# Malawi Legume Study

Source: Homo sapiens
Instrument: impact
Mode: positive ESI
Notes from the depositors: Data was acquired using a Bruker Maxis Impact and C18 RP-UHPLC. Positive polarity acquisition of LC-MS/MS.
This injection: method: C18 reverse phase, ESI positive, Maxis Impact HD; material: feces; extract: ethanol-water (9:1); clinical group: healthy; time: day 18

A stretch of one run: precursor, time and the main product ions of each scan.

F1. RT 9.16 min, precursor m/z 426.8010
90.976 100
95.051 9
139.077 11
148.011 9
149.096 12
152.003 11
161.101 9
163.114 20
165.094 38
167.123 11
177.128 10
184.887 11
190.899 13
191.113 13
200.953 12
201.197 9
205.128 24
233.148 9
242.296 10
284.812 9
312.836 16
345.279 12
347.010 9
347.074 9
367.145 15
373.326 12
408.392 20
425.213 10

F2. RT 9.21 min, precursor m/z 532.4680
86.029 8
90.976 32
125.088 7
147.013 9
190.911 9
193.083 6
195.973 6
196.866 8
203.107 8
216.923 10
226.951 58
263.934 9
282.314 8
285.966 6
296.866 9
343.105 6
363.884 6
394.282 9
412.109 6
420.777 9
432.986 7
446.692 7
480.401 8
529.306 6
530.310 7
530.348 6
530.848 10
532.462 100

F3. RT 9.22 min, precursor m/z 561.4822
90.977 17
113.098 4
158.960 20
184.889 4
186.081 4
190.025 4
190.904 4
223.093 5
226.950 17
251.990 5
281.301 6
282.281 13
299.312 5
309.335 8
310.311 12
327.341 5
333.273 4
394.069 4
462.299 5
463.400 5
517.918 4
543.478 6
558.457 4
558.533 5
559.236 7
559.380 31
559.511 14
561.484 100

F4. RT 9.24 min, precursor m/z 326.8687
90.976 83
99.094 7
120.987 12
123.940 6
128.961 10
158.963 100
161.104 7
167.068 6
190.017 11
190.892 5
190.967 6
197.075 7
208.909 6
215.888 14
263.886 5
268.259 5
278.902 5
279.896 7
280.919 8
281.908 7
309.230 7
325.127 5

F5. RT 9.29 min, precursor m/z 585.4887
107.965 3
123.041 3
148.043 3
159.972 3
184.892 6
191.906 4
201.117 4
226.940 3
234.028 4
242.850 4
246.923 4
250.881 3
284.811 3
301.074 3
304.246 3
309.896 3
408.954 3
416.921 3
471.182 5
546.245 3
559.352 4
569.095 3
582.373 5
582.833 3
582.873 11
583.390 6
583.909 6
585.482 100

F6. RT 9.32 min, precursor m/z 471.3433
87.975 6
90.977 6
104.991 15
148.966 7
149.124 6
158.961 9
162.908 15
183.907 6
184.888 8
191.009 8
200.953 6
207.832 8
212.230 7
233.025 6
233.914 6
253.871 7
261.144 8
265.290 6
283.182 8
295.910 7
309.278 6
336.982 6
418.962 6
446.167 6
450.405 6
457.158 6
468.256 8
471.339 100

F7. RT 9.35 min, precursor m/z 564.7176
90.975 13
139.064 5
158.964 7
184.888 11
226.951 19
252.268 6
253.271 7
264.224 6
264.269 100
265.255 10
282.283 28
283.263 8
284.818 5
295.908 5
299.303 13
310.315 24
311.300 8
327.328 6
526.500 5
544.507 39
545.531 16
561.320 16
561.365 8
561.481 15
562.326 24
562.440 5
562.490 32
564.713 12

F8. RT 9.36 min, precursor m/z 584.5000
80.947 32
85.106 21
115.076 19
158.964 19
205.071 17
208.915 26
219.203 20
248.859 25
265.254 28
266.258 25
283.260 43
284.267 30
311.313 22
317.890 16
333.274 19
389.843 19
393.975 19
399.951 20
530.484 16
547.498 27
559.287 17
560.357 16
581.318 21
582.293 38
582.369 100
582.556 19
582.870 46
584.496 63

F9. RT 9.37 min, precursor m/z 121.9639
108.945 9
121.966 100

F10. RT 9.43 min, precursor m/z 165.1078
83.055 5
107.064 6
119.973 9
120.006 5
123.091 5
124.087 100
125.071 15
148.084 13

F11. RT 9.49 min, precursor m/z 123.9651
83.060 100
121.968 22
123.962 40

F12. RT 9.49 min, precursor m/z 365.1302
83.084 7
135.114 10
151.070 9
152.148 7
158.964 15
161.131 7
179.105 7
211.101 7
226.959 5
247.075 5
293.106 11
299.123 10
302.048 13
303.193 5
363.183 7
363.276 5
363.333 9
365.132 100

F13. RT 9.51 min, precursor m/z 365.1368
87.975 3
90.974 10
120.081 5
136.984 4
158.965 11
164.084 4
184.887 8
197.078 4
221.109 4
224.994 4
226.952 26
227.960 8
231.099 4
247.130 6
251.054 7
262.955 3
271.950 6
293.137 5
295.895 5
303.863 6
319.143 4
322.970 4
348.180 5
363.005 4
363.174 12
363.218 12
363.253 4
365.137 100

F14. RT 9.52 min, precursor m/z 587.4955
129.056 7
167.142 7
183.063 6
199.167 7
205.161 6
216.101 7
235.134 8
238.877 6
239.090 7
265.255 15
285.290 8
310.304 7
311.297 14
326.901 6
330.373 9
378.221 8
459.343 8
525.989 6
557.999 7
576.692 7
584.067 29
584.400 50
584.736 9
585.068 14
585.334 10
585.385 9
585.488 7
587.501 100

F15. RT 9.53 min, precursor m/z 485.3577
80.947 8
87.054 5
119.009 14
129.976 5
148.934 8
153.053 6
158.965 7
169.081 5
177.022 6
179.102 6
190.020 10
197.079 5
268.270 7
295.150 6
316.983 5
317.188 5
325.125 5
349.842 8
353.194 5
381.000 6
395.207 6
419.828 7
425.262 5
445.046 10
465.389 6
482.272 5
483.256 10
485.357 100

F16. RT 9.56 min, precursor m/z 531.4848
82.944 5
90.978 5
106.966 4
158.963 14
162.993 4
172.998 4
176.999 5
190.973 3
200.861 5
216.922 3
226.948 30
240.975 3
294.930 4
296.868 4
317.863 4
361.044 3
363.882 4
394.125 3
394.271 4
462.954 4
471.920 3
475.244 5
475.369 4
504.343 5
511.989 3
529.279 4
529.549 6
531.486 100

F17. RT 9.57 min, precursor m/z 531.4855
90.974 7
121.061 1
135.005 2
153.051 1
158.964 4
184.884 2
190.899 3
190.981 1
226.952 21
227.952 1
228.955 1
281.247 1
292.958 1
362.929 2
366.048 1
367.158 2
415.154 2
449.397 1
451.082 1
451.325 2
461.143 2
461.298 2
488.414 1
504.772 1
507.854 1
529.365 2
529.562 2
531.486 100

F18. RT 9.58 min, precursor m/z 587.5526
80.947 44
117.094 39
158.126 34
168.011 41
168.042 32
193.989 34
217.042 34
217.198 37
231.069 36
284.978 56
298.313 37
347.208 44
350.987 34
353.301 46
354.890 42
383.019 44
404.976 41
448.834 53
451.092 37
453.329 34
476.963 34
528.476 53
542.761 34
583.856 81
584.062 98
584.397 100
584.726 49
586.042 53

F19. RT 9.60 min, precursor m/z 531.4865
82.945 1
90.975 3
131.114 2
147.054 1
158.964 8
162.997 1
190.909 1
195.971 2
200.958 1
226.950 16
227.951 2
263.888 2
298.820 1
305.819 2
306.902 1
315.002 2
319.192 2
340.955 1
362.929 4
395.854 3
418.213 1
448.151 1
488.996 1
515.470 1
523.932 1
529.370 1
529.417 2
531.488 100

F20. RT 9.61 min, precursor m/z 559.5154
80.948 8
87.045 12
90.976 26
146.907 9
158.966 11
169.034 8
171.063 9
190.032 8
193.096 8
215.916 9
216.925 18
226.910 14
226.955 23
252.974 10
254.984 8
258.932 13
327.001 10
337.120 14
344.990 11
352.802 14
378.223 9
425.219 9
427.925 9
501.738 8
515.319 11
551.012 9
557.499 11
559.516 100

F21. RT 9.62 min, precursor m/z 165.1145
83.061 7
84.042 6
104.996 4
124.086 100
125.083 5
147.119 4
148.084 23
165.112 46

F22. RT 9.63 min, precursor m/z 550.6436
80.948 9
81.073 12
90.977 8
141.061 9
148.938 10
164.118 9
177.046 10
179.091 9
191.028 10
213.165 10
216.920 13
221.134 8
226.948 15
243.947 10
294.963 10
296.337 13
298.348 100
313.010 10
346.873 9
364.256 9
389.291 11
401.246 10
411.892 13
414.221 8
516.650 11
545.554 15
547.255 13
548.844 9

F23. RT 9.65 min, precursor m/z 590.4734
80.946 11
90.976 12
99.046 8
147.028 8
226.950 8
237.113 9
249.879 8
254.987 9
263.247 12
264.232 8
264.283 8
311.293 17
322.040 10
352.794 8
352.899 7
354.892 8
420.899 11
422.887 18
500.007 8
550.999 10
587.505 35
587.548 72
587.987 7
588.385 8
588.505 24
588.556 56
588.890 19
590.469 100

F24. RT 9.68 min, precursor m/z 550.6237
82.945 1
90.977 1
128.067 1
134.997 1
137.054 1
143.084 1
158.964 2
191.012 1
195.195 1
215.995 1
216.921 5
243.942 2
295.844 1
296.327 2
298.345 9
299.344 3
313.180 2
380.990 1
499.725 2
530.346 1
546.323 1
546.452 1
547.370 1
547.456 2
548.502 2
548.607 1
549.065 1
550.630 100

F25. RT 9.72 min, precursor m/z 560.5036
120.984 5
147.018 5
151.110 5
158.961 13
174.942 4
209.124 4
212.062 4
218.796 4
222.980 4
226.954 10
256.963 4
283.013 4
294.163 5
305.844 4
312.886 4
366.231 5
368.312 6
448.968 4
516.341 4
517.118 5
536.294 4
539.785 6
541.531 4
557.478 4
558.468 5
558.502 5
558.968 4
560.511 100

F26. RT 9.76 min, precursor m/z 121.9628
95.577 11
103.945 8
118.510 10
121.966 100

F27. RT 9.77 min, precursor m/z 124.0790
83.059 100
84.055 20
105.954 21
107.060 18

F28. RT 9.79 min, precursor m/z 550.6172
97.065 9
150.107 8
158.967 12
186.998 11
188.029 9
216.926 14
256.962 8
265.199 10
277.084 12
279.120 10
296.896 10
298.345 100
299.220 15
316.925 12
332.972 12
348.987 9
379.952 9
382.125 9
411.974 10
412.908 9
422.998 9
445.877 12
453.984 14
476.483 9
491.336 8
516.503 8
547.532 13
548.616 9

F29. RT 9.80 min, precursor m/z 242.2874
85.101 8
87.975 5
99.119 3
107.967 11
132.991 7
195.080 3
202.975 3
242.284 100

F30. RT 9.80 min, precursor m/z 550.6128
87.978 7
90.977 9
140.064 7
163.054 8
168.968 6
179.070 8
190.161 7
193.003 6
195.099 7
213.934 7
216.925 14
267.162 6
281.238 7
282.284 7
287.083 9
296.321 7
297.148 8
298.350 100
299.350 13
352.813 10
418.988 7
465.859 7
519.975 7
530.315 9
530.831 7
534.518 14
547.236 7
548.627 9
